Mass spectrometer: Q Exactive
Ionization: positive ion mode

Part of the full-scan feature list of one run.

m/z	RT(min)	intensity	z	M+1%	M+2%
335.073	10.75	5.9e5	1	10	-
232.043	10.75	3.7e5	-	-	-
262.103	10.75	3.1e5	-	-	-
262.139	10.75	2.8e5	-	-	-
184.067	10.75	2.6e5	-	-	-
304.161	10.75	2.2e5	-	-	-
281.029	10.75	2.2e5	-	-	-
391.101	10.75	1.7e5	-	-	-
365.068	10.75	1.0e5	-	-	-
338.076	10.75	7.5e4	-	-	-
233.026	10.75	7.3e4	-	-	-
244.066	10.75	7.2e4	-	-	-
371.069	10.75	6.6e4	-	-	-
160.060	10.75	6.1e4	-	-	-
243.026	10.75	5.8e4	-	-	-
349.073	10.75	5.7e4	-	-	-
164.085	10.75	5.7e4	-	-	-
110.071	10.75	5.4e4	-	-	-
386.074	10.75	5.4e4	-	-	-
246.985	10.75	5.4e4	-	-	-
305.109	10.75	5.3e4	-	-	-
328.063	10.75	5.2e4	-	-	-
385.003	10.75	4.6e4	-	-	-
270.148	10.78	5.0e5	1	11	-
234.077	10.78	4.6e5	1	6	-
231.011	10.78	3.4e5	-	-	-
248.087	10.78	3.4e5	-	-	-
333.086	10.78	2.4e5	-	-	-
260.197	10.78	1.8e5	-	-	-
309.094	10.78	1.8e5	-	-	-
230.027	10.78	1.6e5	-	-	-
214.032	10.78	1.4e5	-	-	-
206.066	10.78	9.5e4	-	-	-
285.093	10.78	8.2e4	-	-	-
301.052	10.78	8.0e4	-	-	-
184.087	10.78	7.7e4	-	-	-
261.120	10.78	7.1e4	-	-	-
386.146	10.78	6.8e4	-	-	-
382.114	10.78	6.4e4	-	-	-
89.107	10.78	5.8e4	-	-	-
311.094	10.78	5.5e4	-	-	-
184.080	10.80	2.7e5	-	-	-
339.096	10.80	2.6e5	-	-	-
347.058	10.80	2.1e5	-	-	-
250.051	10.80	1.0e5	-	-	-
355.027	10.80	7.6e4	-	-	-
283.019	10.80	6.7e4	-	-	-
500.023	10.80	6.6e4	-	-	-
198.097	10.80	5.4e4	-	-	-
501.020	10.80	5.0e4	-	-	-
482.996	10.80	4.7e4	-	-	-
341.011	10.80	4.7e4	-	-	-
306.074	10.80	4.5e4	-	-	-
322.070	10.83	4.2e5	1	12	-
247.042	10.83	5.2e4	-	-	-
418.058	10.85	1.1e5	-	-	-
150.998	10.85	4.8e4	-	-	-
149.056	10.88	5.0e5	-	-	-
389.130	10.88	9.5e4	-	-	-
276.155	10.88	6.0e4	-	-	-
246.060	10.88	5.4e4	-	-	-
529.988	10.91	2.1e5	-	-	-
710.034	10.91	1.9e5	1	35	53
618.573	10.91	1.2e5	-	-	-
824.095	10.93	1.3e5	-	-	-
258.060	10.93	7.5e4	-	-	-
988.112	10.96	1.2e5	-	-	-
823.259	10.96	7.1e4	-	-	-
706.653	10.98	1.8e5	-	-	-
627.948	10.98	1.5e5	1	31	-
767.006	10.98	1.1e5	-	-	-
551.952	10.98	8.5e4	-	-	-
567.969	10.98	8.2e4	-	-	-
988.513	10.98	7.2e4	-	-	-
193.143	10.98	6.2e4	-	-	-
553.947	10.98	5.4e4	-	-	-
706.081	11.01	4.9e5	1	7	-
258.110	11.01	4.1e5	-	-	-
831.090	11.01	1.2e5	-	-	-
706.939	11.01	7.5e4	-	-	-
97.991	11.01	7.2e4	-	-	-
153.993	11.01	6.7e4	-	-	-
190.050	11.01	5.7e4	-	-	-
906.460	11.01	4.9e4	-	-	-
617.821	11.03	4.5e5	2	87	-
823.761	11.03	2.5e5	-	-	-
123.040	11.03	2.2e5	-	-	-
164.067	11.03	2.2e5	-	-	-
906.007	11.03	2.0e5	-	-	-
766.929	11.03	1.8e5	-	-	-
533.964	11.03	1.6e5	-	-	-
589.009	11.03	1.5e5	-	-	-
574.990	11.03	1.5e5	-	-	-
139.018	11.03	1.3e5	-	-	-
906.280	11.03	1.3e5	-	-	-
906.371	11.03	1.2e5	-	-	-
988.312	11.03	1.1e5	-	-	-
603.945	11.03	9.0e4	-	-	-
321.092	11.03	7.4e4	-	-	-
180.045	11.03	5.1e4	-	-	-
